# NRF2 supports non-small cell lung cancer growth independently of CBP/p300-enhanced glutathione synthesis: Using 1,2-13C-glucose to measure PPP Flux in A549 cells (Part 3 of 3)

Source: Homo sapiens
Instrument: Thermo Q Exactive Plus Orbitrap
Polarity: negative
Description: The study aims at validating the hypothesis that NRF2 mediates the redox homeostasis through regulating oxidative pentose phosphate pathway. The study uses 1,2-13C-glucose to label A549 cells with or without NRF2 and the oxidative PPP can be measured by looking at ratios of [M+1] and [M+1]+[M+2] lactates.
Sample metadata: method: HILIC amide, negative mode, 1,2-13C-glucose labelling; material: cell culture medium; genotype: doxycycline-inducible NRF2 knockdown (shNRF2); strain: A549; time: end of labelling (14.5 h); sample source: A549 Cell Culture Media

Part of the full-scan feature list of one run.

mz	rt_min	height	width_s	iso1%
106.040	0.13	1.3e6	1	-
131.035	0.13	4.5e5	1	-
232.975	0.13	2.4e5	1	-
144.019	0.13	2.3e5	1	-
174.932	0.13	2.2e5	1	-
134.035	0.13	2.1e5	1	-
133.051	0.13	1.6e5	1	-
130.040	0.13	1.5e5	1	-
66.009	0.14	1.6e6	1	-
83.024	0.14	1.6e6	1	-
123.901	0.14	1.5e6	1	-
161.913	0.14	1.2e6	1	-
68.013	0.14	1.1e6	1	-
99.019	0.14	1.1e6	1	-
98.024	0.14	9.4e5	2	-
125.899	0.14	8.7e5	1	-
111.019	0.14	8.4e5	1	-
112.998	0.14	8.0e5	1	-
72.992	0.14	7.8e5	1	-
94.979	0.14	7.7e5	3	-
100.003	0.14	7.0e5	1	-
124.014	0.14	6.8e5	1	-
96.008	0.14	6.1e5	1	-
84.008	0.14	5.5e5	1	-
112.014	0.14	5.4e5	1	-
124.998	0.14	5.2e5	1	-
86.024	0.14	5.2e5	2	-
109.003	0.14	5.1e5	1	-
95.024	0.14	5.1e5	1	-
72.008	0.14	5.0e5	7	-
121.999	0.14	4.7e5	1	-
109.040	0.14	4.6e5	1	-
146.907	0.14	4.6e5	1	-
147.946	0.14	4.4e5	1	-
123.019	0.14	4.3e5	1	-
109.999	0.14	4.0e5	1	-
127.014	0.14	3.5e5	1	-
122.035	0.14	3.4e5	1	-
138.030	0.14	3.3e5	1	-
112.003	0.14	3.3e5	1	-
88.003	0.14	3.3e5	1	-
108.019	0.14	3.3e5	1	-
125.035	0.14	3.0e5	1	-
114.019	0.14	2.9e5	1	-
126.030	0.14	2.5e5	1	-
113.035	0.14	2.4e5	1	-
110.024	0.14	2.4e5	1	-
97.040	0.14	2.3e5	2	-
180.004	0.14	2.3e5	1	-
110.035	0.14	2.3e5	1	-
139.014	0.14	2.1e5	1	-
87.008	0.14	2.1e5	2	-
125.928	0.14	2.0e5	1	-
152.009	0.14	2.0e5	1	-
136.014	0.14	1.9e5	1	-
82.040	0.14	1.9e5	1	-
148.906	0.14	1.8e5	1	-
84.019	0.14	1.8e5	1	-
137.035	0.14	1.7e5	1	-
126.019	0.14	1.7e5	1	-
113.993	0.14	1.6e5	2	-
115.920	0.14	1.5e5	4	-
136.998	0.14	1.4e5	1	-
150.030	0.14	1.4e5	1	-
140.009	0.14	1.3e5	2	-
123.030	0.14	1.3e5	1	-
102.019	0.14	1.2e5	2	-
111.008	0.14	1.2e5	1	-
138.019	0.14	1.2e5	1	-
121.003	0.14	1.1e5	2	-
134.046	0.14	1.1e6	2	-
119.016	0.14	1.1e6	5	-
136.891	0.14	7.5e5	2	-
87.044	0.14	7.1e5	3	-
85.003	0.14	6.1e5	4	-
121.028	0.14	5.8e5	2	-
137.023	0.14	3.1e5	1	-
135.894	0.14	2.9e5	2	-
137.009	0.14	2.4e5	2	-
101.982	0.14	2.3e5	1	-
213.056	0.14	2.2e5	1	-
112.039	0.14	2.1e5	2	-
85.028	0.14	2.1e5	3	-
127.896	0.14	2.1e5	1	-
143.070	0.14	2.0e5	21	-
87.019	0.14	2.0e5	2	-
71.013	0.14	1.9e5	7	-
103.002	0.14	1.9e5	1	-
305.082	0.14	1.7e5	1	-
379.911	0.14	1.7e5	1	-
153.030	0.14	1.6e5	1	-
74.024	0.14	1.5e5	2	-
128.034	0.14	1.4e5	2	-
132.899	0.14	1.4e5	1	-
116.034	0.14	1.3e5	2	-
125.042	0.14	1.2e5	2	-
113.023	0.14	1.2e5	3	-
136.039	0.14	1.2e5	1	-
158.938	0.15	1.2e6	19	-
73.028	0.15	8.5e5	5	-
560.876	0.15	5.5e5	2	-
383.881	0.15	4.6e5	8	-
381.882	0.15	4.4e5	19	-
562.874	0.15	2.7e5	2	-
346.872	0.15	2.5e5	4	-
62.243	0.15	2.3e5	25	-
167.877	0.15	2.0e5	22	-
348.870	0.15	1.9e5	3	-
159.938	0.15	1.6e5	21	-
169.992	0.15	1.5e5	14	-
370.916	0.15	1.4e5	4	-
156.004	0.15	1.2e5	16	-
235.953	0.15	5.6e5	27	-
236.953	0.15	4.5e5	19	-
330.032	0.15	3.1e5	4	-
425.124	0.15	1.3e5	1	-
188.971	0.15	1.1e5	6	-
327.087	0.15	1.1e5	4	-
130.991	0.16	6.6e5	4	-
127.075	0.16	1.1e5	14	-
223.020	0.16	1.4e5	4	-
269.249	0.16	1.1e5	9	-
65.013	0.17	1.1e6	3	-
69.008	0.17	1.1e6	3	-
134.046	0.18	8.6e5	2	8
101.060	0.18	8.2e5	4	-
248.846	0.18	3.7e5	3	-
213.982	0.18	1.1e5	20	-
87.044	0.19	7.2e5	1	7
115.075	0.19	6.8e5	10	9
109.040	0.19	6.1e5	1	-
107.035	0.19	4.7e5	1	-
143.107	0.19	4.0e5	33	-
145.051	0.19	4.0e5	1	-
132.056	0.19	3.2e5	1	-
120.056	0.19	2.8e5	2	-
124.051	0.19	2.5e5	1	-
196.994	0.19	2.3e5	26	-
313.931	0.19	2.0e5	25	-
118.040	0.19	2.0e5	1	-
133.051	0.19	1.7e5	2	-
157.050	0.19	1.5e5	1	-
136.051	0.19	1.5e5	1	-
116.024	0.19	1.4e5	1	-
159.066	0.19	1.4e5	1	-
112.039	0.19	1.4e5	5	-
176.843	0.19	1.2e5	3	-
186.077	0.19	1.2e5	2	-
85.028	0.20	1.4e5	3	-
241.217	0.20	1.3e5	5	-
69.008	0.20	1.4e6	2	3
249.100	0.20	3.3e5	3	-
127.039	0.20	1.1e5	3	-
101.023	0.22	1.5e5	16	-
129.091	0.22	5.4e5	10	-
87.044	0.23	6.0e5	12	-
169.877	0.23	1.5e5	3	-
390.848	0.23	1.3e5	20	-
119.946	0.23	1.2e5	19	-
248.846	0.23	3.3e5	3	-
69.008	0.24	1.6e6	4	-
91.029	0.25	6.8e5	3	-
131.035	0.25	2.1e5	2	-
83.024	0.26	1.0e6	1	-
249.099	0.26	2.8e5	2	-
150.066	0.26	1.2e5	2	-
248.847	0.28	3.0e5	3	-
109.040	0.28	1.1e6	1	-
107.035	0.28	8.7e5	1	-
145.051	0.28	8.3e5	1	-
132.056	0.28	7.9e5	1	-
130.040	0.28	7.3e5	1	-
107.043	0.28	6.8e5	1	-
120.056	0.28	6.2e5	1	-
131.035	0.28	4.8e5	1	-
124.050	0.28	4.6e5	1	-
118.040	0.28	4.5e5	1	-
157.051	0.28	4.2e5	1	-
133.051	0.28	4.0e5	1	-
92.024	0.28	4.0e5	1	-
186.078	0.28	3.9e5	1	-
171.067	0.28	3.7e5	1	-
105.045	0.28	3.7e5	1	-
121.051	0.28	3.4e5	1	-
116.024	0.28	3.4e5	1	-
159.067	0.28	3.4e5	1	-
163.062	0.28	3.3e5	1	-
148.051	0.28	2.5e5	1	-
147.067	0.28	2.4e5	1	-
136.051	0.28	2.3e5	1	-
122.035	0.28	2.0e5	1	-
173.082	0.28	2.0e5	1	-
150.066	0.28	2.0e5	2	-
198.078	0.28	1.9e5	2	-
144.056	0.28	1.9e5	1	-
134.035	0.28	1.8e5	1	-
96.055	0.28	1.8e5	1	-
172.062	0.28	1.8e5	2	-
90.009	0.28	1.7e5	2	-
175.062	0.28	1.7e5	1	-
